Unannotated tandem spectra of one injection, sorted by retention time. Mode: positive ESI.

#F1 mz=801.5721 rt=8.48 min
117.057 (I=42)
175.107 (I=54)
186.100 (I=48)
215.125 (I=46)
380.235 (I=78)
389.242 (I=61)
409.258 (I=46)
438.282 (I=50)
447.287 (I=60)
467.307 (I=100)
496.325 (I=48)
525.350 (I=47)
554.373 (I=59)
583.392 (I=52)
737.511 (I=42)
757.510 (I=67)
757.762 (I=45)
758.018 (I=59)
783.280 (I=43)
783.536 (I=84)
783.783 (I=43)
783.873 (I=41)
795.554 (I=50)
797.789 (I=67)
797.872 (I=43)
798.038 (I=84)
798.295 (I=78)
798.544 (I=93)
798.794 (I=50)
799.278 (I=48)
799.513 (I=48)

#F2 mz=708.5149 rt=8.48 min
186.972 (I=6)
383.129 (I=5)
439.196 (I=19)
495.262 (I=94)
496.264 (I=27)
497.269 (I=8)
551.326 (I=100)
552.332 (I=33)
553.337 (I=5)
559.524 (I=4)
607.390 (I=83)
608.396 (I=35)
609.395 (I=5)
663.456 (I=58)
664.461 (I=19)
665.464 (I=8)
670.455 (I=4)
695.241 (I=4)
695.470 (I=4)
705.526 (I=4)
705.985 (I=7)
706.145 (I=5)
706.228 (I=11)
706.485 (I=17)
706.726 (I=10)
706.982 (I=11)

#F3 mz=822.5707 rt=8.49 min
158.126 (I=10)
409.257 (I=2)
438.284 (I=3)
447.288 (I=1)
467.303 (I=1)
473.972 (I=1)
496.325 (I=2)
525.346 (I=2)
554.368 (I=2)
583.388 (I=2)
583.888 (I=1)
612.416 (I=3)
612.914 (I=1)
641.431 (I=2)
685.437 (I=17)
686.444 (I=7)
780.527 (I=1)
783.289 (I=1)
783.770 (I=1)
802.889 (I=27)
803.221 (I=33)
803.560 (I=21)
803.894 (I=11)
804.229 (I=6)
804.564 (I=1)
805.041 (I=2)
805.291 (I=2)
805.548 (I=2)
818.915 (I=2)
819.549 (I=4)
819.799 (I=7)
820.054 (I=8)
820.303 (I=6)
820.559 (I=4)
820.806 (I=2)
822.571 (I=100)

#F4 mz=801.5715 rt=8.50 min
186.099 (I=77)
273.172 (I=50)
380.739 (I=47)
389.240 (I=65)
409.258 (I=84)
438.280 (I=91)
438.784 (I=47)
447.284 (I=60)
467.307 (I=56)
467.802 (I=44)
496.324 (I=100)
525.350 (I=54)
525.847 (I=43)
554.371 (I=96)
621.420 (I=49)
757.764 (I=65)
758.027 (I=47)
783.291 (I=49)
783.531 (I=49)
783.776 (I=73)
787.042 (I=53)
795.551 (I=56)
797.788 (I=46)
798.043 (I=88)
798.294 (I=89)
798.540 (I=84)
798.789 (I=64)
799.528 (I=45)

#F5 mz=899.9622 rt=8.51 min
240.946 (I=5)
380.237 (I=3)
438.278 (I=5)
612.415 (I=3)
685.430 (I=3)
794.531 (I=3)
802.890 (I=9)
803.223 (I=10)
803.557 (I=10)
803.889 (I=4)
822.234 (I=6)
822.565 (I=8)
822.912 (I=6)
825.568 (I=4)
825.814 (I=7)
826.072 (I=5)
836.910 (I=4)
840.081 (I=3)
840.342 (I=7)
840.581 (I=3)
841.587 (I=10)
841.916 (I=14)
842.254 (I=7)
851.917 (I=3)
853.594 (I=3)
854.584 (I=4)
854.853 (I=6)
855.098 (I=4)
855.344 (I=6)
855.844 (I=3)
856.089 (I=4)
856.332 (I=8)
856.580 (I=8)
856.830 (I=6)
862.355 (I=4)
899.961 (I=100)

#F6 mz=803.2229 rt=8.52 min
117.055 (I=1)
186.098 (I=1)
233.153 (I=1)
313.184 (I=1)
371.229 (I=1)
380.234 (I=1)
389.241 (I=1)
409.260 (I=1)
438.279 (I=1)
447.284 (I=1)
467.304 (I=1)
467.803 (I=1)
496.327 (I=2)
496.825 (I=1)
505.329 (I=1)
525.343 (I=1)
554.370 (I=1)
583.891 (I=1)
612.416 (I=1)
612.919 (I=1)
621.422 (I=1)
641.434 (I=1)
641.938 (I=1)
737.504 (I=1)
757.766 (I=1)
758.016 (I=1)
783.025 (I=1)
783.532 (I=1)
795.545 (I=1)
801.298 (I=1)
801.548 (I=1)
803.223 (I=100)

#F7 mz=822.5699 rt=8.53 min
117.057 (I=2)
158.125 (I=9)
389.242 (I=1)
409.265 (I=2)
438.280 (I=2)
467.302 (I=2)
496.323 (I=2)
512.669 (I=2)
525.346 (I=2)
583.385 (I=2)
612.409 (I=2)
612.912 (I=2)
641.436 (I=3)
670.454 (I=2)
670.967 (I=1)
685.435 (I=7)
686.443 (I=3)
802.888 (I=32)
803.220 (I=33)
803.556 (I=22)
803.892 (I=10)
804.226 (I=4)
804.554 (I=2)
805.046 (I=1)
805.288 (I=1)
805.540 (I=2)
818.910 (I=2)
819.558 (I=3)
819.803 (I=7)
820.056 (I=7)
820.302 (I=8)
820.558 (I=3)
820.806 (I=2)
821.053 (I=1)
822.570 (I=100)

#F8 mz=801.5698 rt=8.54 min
175.107 (I=35)
186.100 (I=38)
215.125 (I=32)
233.157 (I=32)
273.170 (I=33)
313.185 (I=36)
380.236 (I=34)
389.241 (I=79)
409.260 (I=32)
438.284 (I=38)
447.285 (I=41)
467.305 (I=68)
496.320 (I=67)
496.827 (I=42)
503.316 (I=40)
525.344 (I=51)
554.367 (I=56)
554.867 (I=32)
679.453 (I=32)
757.519 (I=42)
757.763 (I=54)
758.262 (I=35)
783.276 (I=56)
783.529 (I=50)
783.778 (I=32)
786.788 (I=42)
797.789 (I=49)
797.880 (I=48)
798.039 (I=100)
798.297 (I=74)
798.531 (I=60)
798.790 (I=47)
799.016 (I=37)

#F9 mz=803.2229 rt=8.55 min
117.057 (I=1)
175.107 (I=1)
186.100 (I=1)
313.184 (I=1)
380.238 (I=1)
380.736 (I=1)
389.242 (I=1)
409.257 (I=1)
409.763 (I=1)
438.282 (I=1)
438.782 (I=1)
447.286 (I=1)
467.304 (I=1)
467.797 (I=1)
496.326 (I=1)
505.331 (I=1)
525.345 (I=1)
525.846 (I=1)
554.371 (I=1)
554.870 (I=1)
583.388 (I=1)
583.893 (I=1)
612.410 (I=1)
641.430 (I=1)
679.462 (I=1)
737.495 (I=1)
757.513 (I=1)
758.021 (I=1)
783.283 (I=1)
783.526 (I=1)
783.777 (I=1)
787.036 (I=1)
795.545 (I=1)
801.041 (I=1)
801.300 (I=1)
803.222 (I=100)

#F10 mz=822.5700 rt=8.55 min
158.125 (I=5)
175.107 (I=2)
351.215 (I=2)
380.233 (I=2)
409.256 (I=2)
438.279 (I=2)
467.304 (I=2)
467.806 (I=2)
473.976 (I=2)
496.327 (I=2)
525.342 (I=2)
554.371 (I=2)
583.390 (I=3)
583.888 (I=2)
612.411 (I=2)
641.430 (I=2)
685.434 (I=6)
686.440 (I=3)
783.277 (I=2)
783.529 (I=2)
783.782 (I=2)
784.028 (I=2)
802.887 (I=21)
803.222 (I=28)
803.555 (I=20)
803.891 (I=8)
804.227 (I=3)
804.565 (I=2)
805.298 (I=2)
805.540 (I=2)
819.553 (I=5)
819.802 (I=10)
820.051 (I=7)
820.304 (I=6)
820.550 (I=4)
822.570 (I=100)

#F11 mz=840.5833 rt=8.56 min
512.674 (I=9)
687.432 (I=16)
794.025 (I=10)
794.282 (I=27)
794.535 (I=12)
794.787 (I=12)
795.038 (I=9)
802.884 (I=19)
803.219 (I=21)
803.551 (I=12)
817.555 (I=9)
819.798 (I=8)
820.059 (I=11)
821.558 (I=12)
821.899 (I=8)
822.229 (I=51)
822.570 (I=67)
822.905 (I=48)
823.239 (I=22)
825.575 (I=30)
825.824 (I=37)
826.075 (I=41)
826.324 (I=27)
826.569 (I=11)
836.588 (I=11)
836.832 (I=15)
836.913 (I=71)
837.075 (I=24)
837.245 (I=100)
837.332 (I=16)
837.580 (I=73)
837.916 (I=42)
838.247 (I=24)
838.565 (I=9)
838.800 (I=11)
840.586 (I=92)

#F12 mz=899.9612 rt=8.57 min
438.278 (I=4)
496.324 (I=5)
679.463 (I=4)
802.891 (I=7)
803.218 (I=6)
803.556 (I=9)
803.888 (I=4)
822.233 (I=11)
822.573 (I=11)
822.904 (I=9)
823.227 (I=5)
825.814 (I=5)
826.077 (I=6)
837.246 (I=8)
837.574 (I=4)
840.334 (I=4)
840.586 (I=10)
840.837 (I=5)
840.899 (I=4)
841.585 (I=20)
841.917 (I=24)
842.241 (I=9)
842.585 (I=6)
842.913 (I=5)
851.586 (I=5)
854.589 (I=6)
854.840 (I=10)
855.093 (I=7)
855.347 (I=9)
855.599 (I=4)
856.091 (I=5)
856.331 (I=9)
856.584 (I=9)
856.829 (I=10)
896.610 (I=4)
899.961 (I=100)

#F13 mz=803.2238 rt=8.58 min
117.056 (I=1)
157.076 (I=1)
186.097 (I=1)
380.238 (I=1)
389.244 (I=1)
409.257 (I=2)
409.762 (I=1)
438.282 (I=1)
438.782 (I=1)
447.288 (I=1)
467.303 (I=1)
467.806 (I=1)
496.323 (I=1)
525.343 (I=1)
525.849 (I=1)
554.371 (I=1)
583.390 (I=1)
612.414 (I=1)
612.913 (I=1)
641.437 (I=1)
728.501 (I=1)
737.504 (I=1)
738.506 (I=1)
757.518 (I=1)
757.760 (I=1)
758.015 (I=1)
765.271 (I=1)
783.528 (I=1)
783.778 (I=1)
795.553 (I=1)
801.041 (I=1)
801.302 (I=1)
801.552 (I=1)
803.223 (I=100)

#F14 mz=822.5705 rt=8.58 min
158.127 (I=4)
273.172 (I=2)
380.235 (I=2)
389.242 (I=2)
409.263 (I=2)
438.282 (I=2)
467.305 (I=2)
493.656 (I=2)
496.328 (I=2)
496.825 (I=2)
525.345 (I=2)
554.369 (I=2)
583.393 (I=2)
583.898 (I=2)
612.914 (I=2)
670.456 (I=2)
685.438 (I=5)
686.440 (I=2)
783.525 (I=2)
783.789 (I=2)
787.043 (I=2)
795.547 (I=2)
802.889 (I=19)
803.222 (I=28)
803.555 (I=14)
803.894 (I=10)
804.226 (I=4)
818.906 (I=2)
819.550 (I=5)
819.803 (I=8)
820.052 (I=6)
820.303 (I=6)
820.557 (I=4)
820.798 (I=2)
821.051 (I=2)
822.570 (I=100)

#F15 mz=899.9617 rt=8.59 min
496.323 (I=5)
583.388 (I=5)
699.471 (I=5)
802.886 (I=14)
803.225 (I=15)
803.559 (I=9)
803.894 (I=6)
822.237 (I=20)
822.567 (I=13)
822.907 (I=13)
823.238 (I=6)
823.568 (I=6)
825.811 (I=9)
836.911 (I=6)
837.244 (I=5)
837.586 (I=6)
840.081 (I=4)
840.335 (I=8)
840.581 (I=13)
840.838 (I=5)
840.910 (I=7)
841.080 (I=5)
841.243 (I=6)
841.586 (I=20)
841.918 (I=32)
842.253 (I=21)
842.587 (I=13)
851.590 (I=9)
854.589 (I=8)
854.845 (I=13)
855.089 (I=6)
855.340 (I=9)
856.330 (I=10)
856.578 (I=9)
857.070 (I=7)
899.959 (I=100)

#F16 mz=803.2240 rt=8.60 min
117.058 (I=1)
157.076 (I=1)
157.093 (I=1)
186.098 (I=1)
233.153 (I=1)
380.235 (I=1)
389.239 (I=1)
409.260 (I=1)
438.282 (I=1)
438.782 (I=1)
447.287 (I=2)
467.303 (I=1)
467.805 (I=1)
496.326 (I=2)
496.828 (I=1)
525.347 (I=1)
525.848 (I=1)
554.368 (I=1)
563.377 (I=1)
583.386 (I=1)
612.418 (I=1)
641.437 (I=1)
757.512 (I=1)
758.265 (I=1)
783.283 (I=1)
783.537 (I=1)
783.771 (I=1)
786.546 (I=1)
787.036 (I=1)
787.532 (I=1)
801.543 (I=1)
803.223 (I=100)

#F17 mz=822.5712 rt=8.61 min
117.057 (I=1)
157.094 (I=1)
158.127 (I=5)
186.100 (I=2)
409.262 (I=2)
438.281 (I=1)
438.782 (I=1)
447.288 (I=1)
467.303 (I=1)
467.806 (I=2)
473.976 (I=1)
496.327 (I=1)
583.392 (I=1)
612.412 (I=2)
641.436 (I=1)
670.448 (I=1)
670.960 (I=1)
679.465 (I=1)
685.439 (I=3)
686.437 (I=2)
699.478 (I=3)
699.980 (I=1)
758.020 (I=1)
783.532 (I=3)
802.890 (I=17)
803.224 (I=20)
803.559 (I=12)
803.894 (I=6)
804.225 (I=3)
819.555 (I=4)
819.803 (I=7)
820.058 (I=8)
820.305 (I=5)
820.551 (I=2)
820.802 (I=2)
822.571 (I=100)

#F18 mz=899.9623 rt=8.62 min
447.283 (I=4)
467.298 (I=5)
583.395 (I=4)
802.882 (I=6)
803.227 (I=10)
803.553 (I=7)
822.243 (I=9)
822.570 (I=11)
822.907 (I=9)
823.239 (I=5)
823.576 (I=4)
825.573 (I=4)
826.323 (I=4)
836.911 (I=5)
837.246 (I=8)
837.593 (I=4)
840.333 (I=7)
840.588 (I=11)
840.844 (I=7)
840.912 (I=6)
841.090 (I=4)
841.251 (I=6)
841.579 (I=20)
841.920 (I=26)
842.260 (I=16)
842.587 (I=8)
854.600 (I=7)
854.843 (I=9)
855.096 (I=8)
855.349 (I=9)
855.608 (I=4)
856.070 (I=5)
856.325 (I=12)
856.583 (I=10)
856.833 (I=6)
899.961 (I=100)

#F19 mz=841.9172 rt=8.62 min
117.059 (I=4)
176.042 (I=4)
409.256 (I=7)
583.391 (I=4)
641.440 (I=4)
783.530 (I=6)
794.292 (I=7)
794.535 (I=7)
794.792 (I=7)
795.045 (I=5)
798.543 (I=4)
802.888 (I=6)
803.227 (I=8)
821.556 (I=7)
821.903 (I=6)
822.235 (I=47)
822.571 (I=53)
822.904 (I=38)
823.239 (I=17)
823.567 (I=7)
825.573 (I=22)
825.823 (I=46)
826.074 (I=35)
826.322 (I=16)
826.571 (I=8)
827.076 (I=5)
837.922 (I=10)
838.246 (I=7)
838.581 (I=10)
839.558 (I=5)
839.791 (I=6)
839.975 (I=4)
840.085 (I=53)
840.176 (I=5)
840.333 (I=100)
841.917 (I=89)

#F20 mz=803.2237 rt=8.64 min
117.057 (I=1)
157.074 (I=1)
175.106 (I=1)
313.185 (I=1)
371.229 (I=1)
380.237 (I=1)
409.260 (I=2)
409.760 (I=1)
438.288 (I=1)
438.781 (I=1)
447.286 (I=1)
467.304 (I=2)
496.325 (I=1)
525.348 (I=1)
525.847 (I=1)
554.370 (I=2)
554.867 (I=1)
583.893 (I=1)
612.417 (I=1)
670.954 (I=1)
679.459 (I=1)
728.503 (I=1)
757.520 (I=2)
757.765 (I=1)
758.025 (I=1)
758.265 (I=1)
783.022 (I=1)
783.541 (I=1)
784.036 (I=1)
784.289 (I=1)
787.043 (I=1)
795.539 (I=1)
801.039 (I=1)
801.283 (I=1)
801.553 (I=2)
803.223 (I=100)

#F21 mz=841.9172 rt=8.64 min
409.254 (I=4)
467.302 (I=7)
496.328 (I=5)
525.350 (I=4)
641.439 (I=4)
779.530 (I=4)
794.033 (I=5)
794.538 (I=8)
794.786 (I=10)
795.039 (I=5)
797.785 (I=5)
798.043 (I=5)
802.893 (I=7)
803.223 (I=12)
803.551 (I=6)
821.899 (I=10)
822.236 (I=51)
822.571 (I=46)
822.904 (I=27)
823.240 (I=16)
823.571 (I=11)
825.572 (I=19)
825.824 (I=36)
826.074 (I=31)
826.326 (I=22)
826.576 (I=11)
837.914 (I=6)
838.248 (I=9)
838.575 (I=5)
839.574 (I=5)
839.774 (I=4)
840.083 (I=52)
840.333 (I=100)
841.917 (I=82)

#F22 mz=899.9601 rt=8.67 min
117.058 (I=6)
409.259 (I=5)
496.334 (I=5)
802.897 (I=4)
803.223 (I=10)
803.553 (I=6)
822.243 (I=11)
822.572 (I=10)
822.911 (I=9)
825.570 (I=5)
825.826 (I=6)
826.064 (I=6)
837.250 (I=5)
837.576 (I=6)
840.332 (I=6)
840.577 (I=8)
840.901 (I=4)
841.247 (I=12)
841.585 (I=35)
841.919 (I=36)
842.249 (I=22)
842.586 (I=16)
852.099 (I=5)
854.593 (I=5)
854.840 (I=5)
855.096 (I=14)
855.336 (I=9)
855.596 (I=5)
856.077 (I=8)
856.325 (I=9)
856.579 (I=10)
856.830 (I=6)
862.596 (I=4)
882.093 (I=5)
896.111 (I=5)
899.961 (I=100)

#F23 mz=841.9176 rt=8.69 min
389.241 (I=4)
438.276 (I=5)
496.325 (I=7)
554.364 (I=4)
612.417 (I=4)
729.001 (I=5)
794.536 (I=4)
794.795 (I=5)
798.041 (I=9)
802.888 (I=5)
803.220 (I=6)
812.221 (I=5)
819.797 (I=4)
821.558 (I=5)
821.896 (I=6)
822.237 (I=50)
822.570 (I=50)
822.902 (I=30)
823.239 (I=17)
823.571 (I=9)
825.572 (I=21)
825.822 (I=34)
826.070 (I=30)
826.324 (I=27)
826.569 (I=11)
826.825 (I=7)
837.579 (I=5)
837.912 (I=8)
838.249 (I=8)
838.570 (I=9)
839.386 (I=8)
839.573 (I=5)
839.828 (I=6)
840.082 (I=47)
840.333 (I=100)
841.920 (I=99)

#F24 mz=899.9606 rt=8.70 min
215.119 (I=5)
795.548 (I=6)
802.891 (I=7)
803.217 (I=12)
803.557 (I=8)
820.048 (I=7)
822.233 (I=15)
822.573 (I=18)
822.902 (I=18)
823.230 (I=9)
823.566 (I=6)
825.571 (I=5)
825.819 (I=5)
826.082 (I=7)
836.914 (I=6)
837.248 (I=8)
837.578 (I=8)
840.338 (I=7)
840.581 (I=6)
840.841 (I=6)
840.906 (I=7)
841.246 (I=13)
841.580 (I=41)
841.918 (I=50)
842.252 (I=30)
842.584 (I=15)
842.921 (I=10)
854.844 (I=14)
855.093 (I=11)
855.343 (I=9)
855.590 (I=8)
856.327 (I=11)
856.586 (I=10)
881.596 (I=5)
882.101 (I=5)
899.960 (I=100)

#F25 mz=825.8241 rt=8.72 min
802.888 (I=10)
803.224 (I=12)
803.557 (I=7)
803.893 (I=3)
821.899 (I=5)
822.235 (I=68)
822.570 (I=100)
822.905 (I=74)
823.239 (I=38)
823.572 (I=18)
823.906 (I=6)
825.823 (I=21)

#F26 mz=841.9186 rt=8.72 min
175.107 (I=3)
273.170 (I=3)
409.760 (I=4)
438.282 (I=5)
447.286 (I=3)
493.326 (I=4)
612.427 (I=4)
641.436 (I=3)
728.496 (I=4)
758.522 (I=3)
794.539 (I=6)
795.046 (I=4)
798.283 (I=3)
802.888 (I=4)
820.053 (I=5)
821.570 (I=4)
821.901 (I=6)
822.237 (I=36)
822.569 (I=41)
822.904 (I=28)
823.234 (I=15)
823.566 (I=7)
825.572 (I=14)
825.825 (I=26)
826.074 (I=29)
826.328 (I=15)
826.575 (I=9)
826.830 (I=4)
837.914 (I=5)
838.249 (I=6)
838.576 (I=5)
839.782 (I=5)
840.079 (I=45)
840.254 (I=3)
840.333 (I=77)
841.917 (I=100)

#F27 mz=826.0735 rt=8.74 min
802.888 (I=9)
803.220 (I=11)
803.556 (I=6)
803.891 (I=4)
822.235 (I=53)
822.570 (I=100)
822.904 (I=83)
823.239 (I=45)
823.573 (I=22)
823.909 (I=7)
826.072 (I=23)

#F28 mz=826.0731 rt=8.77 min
802.888 (I=8)
803.221 (I=7)
803.558 (I=6)
822.235 (I=51)
822.571 (I=100)
822.905 (I=80)
823.240 (I=42)
823.573 (I=19)
823.908 (I=6)
826.074 (I=22)

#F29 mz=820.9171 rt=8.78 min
115.040 (I=21)
117.056 (I=26)
158.125 (I=48)
380.235 (I=24)
380.736 (I=21)
389.240 (I=27)
409.257 (I=26)
438.280 (I=21)
467.309 (I=31)
496.326 (I=27)
496.820 (I=23)
505.329 (I=23)
525.348 (I=40)
554.369 (I=32)
554.870 (I=21)
583.391 (I=33)
612.412 (I=34)
679.471 (I=25)
685.436 (I=28)
686.438 (I=22)
699.473 (I=20)
758.018 (I=21)
787.539 (I=21)
802.893 (I=100)
803.222 (I=92)
803.560 (I=48)
817.553 (I=43)
817.899 (I=33)

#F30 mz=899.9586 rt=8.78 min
525.349 (I=6)
802.889 (I=6)
803.228 (I=6)
822.232 (I=26)
822.569 (I=18)
822.908 (I=28)
823.235 (I=12)
823.588 (I=5)
826.077 (I=6)
836.916 (I=8)
837.245 (I=14)
837.593 (I=6)
838.255 (I=6)
840.327 (I=12)
840.577 (I=6)
840.847 (I=8)
840.914 (I=14)
841.085 (I=8)
841.244 (I=18)
841.581 (I=62)
841.915 (I=77)
842.249 (I=56)
842.588 (I=32)
842.920 (I=7)
853.596 (I=6)
854.602 (I=8)
854.844 (I=23)
855.082 (I=9)
855.340 (I=13)
855.583 (I=8)
856.087 (I=6)
856.324 (I=14)
856.577 (I=16)
856.836 (I=9)
871.608 (I=7)
899.960 (I=100)

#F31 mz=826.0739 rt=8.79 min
802.891 (I=6)
803.223 (I=6)
803.558 (I=5)
822.235 (I=52)
822.571 (I=100)
822.906 (I=84)
823.240 (I=41)
823.572 (I=17)
823.911 (I=7)
826.074 (I=21)

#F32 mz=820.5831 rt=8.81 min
158.127 (I=100)
175.108 (I=37)
186.099 (I=57)
273.165 (I=46)
371.231 (I=39)
389.245 (I=36)
409.257 (I=71)
438.282 (I=70)
447.287 (I=54)
467.305 (I=83)
467.806 (I=37)
496.328 (I=85)
505.327 (I=38)
525.346 (I=51)
554.372 (I=70)
583.390 (I=37)
583.889 (I=44)
612.412 (I=37)
612.913 (I=35)
670.460 (I=43)
685.440 (I=46)
699.478 (I=46)
728.503 (I=44)
795.544 (I=37)
802.892 (I=95)
803.220 (I=96)
803.558 (I=70)
803.899 (I=33)

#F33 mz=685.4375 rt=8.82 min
519.258 (I=1)
685.437 (I=100)

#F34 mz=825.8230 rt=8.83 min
803.219 (I=3)
822.236 (I=63)
822.571 (I=100)
822.906 (I=71)
823.239 (I=40)
823.573 (I=20)
823.903 (I=6)
825.823 (I=17)

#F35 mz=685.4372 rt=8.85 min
685.437 (I=100)

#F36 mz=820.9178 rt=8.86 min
99.044 (I=35)
158.125 (I=100)
175.107 (I=50)
186.098 (I=54)
247.811 (I=34)
380.235 (I=45)
389.244 (I=35)
409.258 (I=61)
438.280 (I=68)
438.780 (I=40)
447.290 (I=63)
467.302 (I=89)
496.323 (I=50)
496.824 (I=53)
525.346 (I=69)
554.371 (I=61)
554.873 (I=36)
583.389 (I=58)
583.900 (I=37)
612.912 (I=43)
641.435 (I=50)
685.440 (I=38)
757.525 (I=34)
783.278 (I=36)
802.887 (I=67)
803.221 (I=93)
803.562 (I=34)
816.562 (I=35)
817.560 (I=40)

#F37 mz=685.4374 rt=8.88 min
519.257 (I=1)
685.437 (I=100)

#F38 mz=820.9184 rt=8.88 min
117.057 (I=36)
158.126 (I=100)
175.106 (I=39)
186.099 (I=71)
233.155 (I=49)
389.241 (I=51)
409.258 (I=64)
438.280 (I=75)
438.786 (I=47)
447.288 (I=39)
467.300 (I=86)
467.801 (I=40)
473.973 (I=37)
496.326 (I=56)
505.331 (I=46)
525.347 (I=72)
525.852 (I=45)
583.393 (I=57)
583.892 (I=47)
612.411 (I=56)
641.434 (I=44)
641.933 (I=43)
685.436 (I=57)
699.479 (I=51)
737.498 (I=51)
757.519 (I=47)
776.029 (I=34)
795.541 (I=55)
803.221 (I=47)
803.557 (I=50)
817.568 (I=42)

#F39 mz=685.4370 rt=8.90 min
519.257 (I=1)
685.437 (I=100)

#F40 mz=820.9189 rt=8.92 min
117.059 (I=67)
158.126 (I=92)
186.099 (I=43)
244.145 (I=43)
351.215 (I=42)
409.256 (I=75)
438.282 (I=69)
438.781 (I=56)
447.287 (I=91)
467.301 (I=71)
467.807 (I=49)
496.326 (I=73)
496.829 (I=50)
525.346 (I=100)
525.850 (I=59)
554.372 (I=71)
554.866 (I=52)
563.369 (I=50)
583.393 (I=68)
621.417 (I=47)
641.432 (I=74)
737.509 (I=51)
783.028 (I=44)
783.282 (I=54)
795.544 (I=53)
802.886 (I=59)
803.219 (I=64)
817.562 (I=48)

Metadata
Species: Paenibacillus
Acquired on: impact HD
Time: 96 h
Material: bacterial culture extract
Medium: Nutrient Broth
Project: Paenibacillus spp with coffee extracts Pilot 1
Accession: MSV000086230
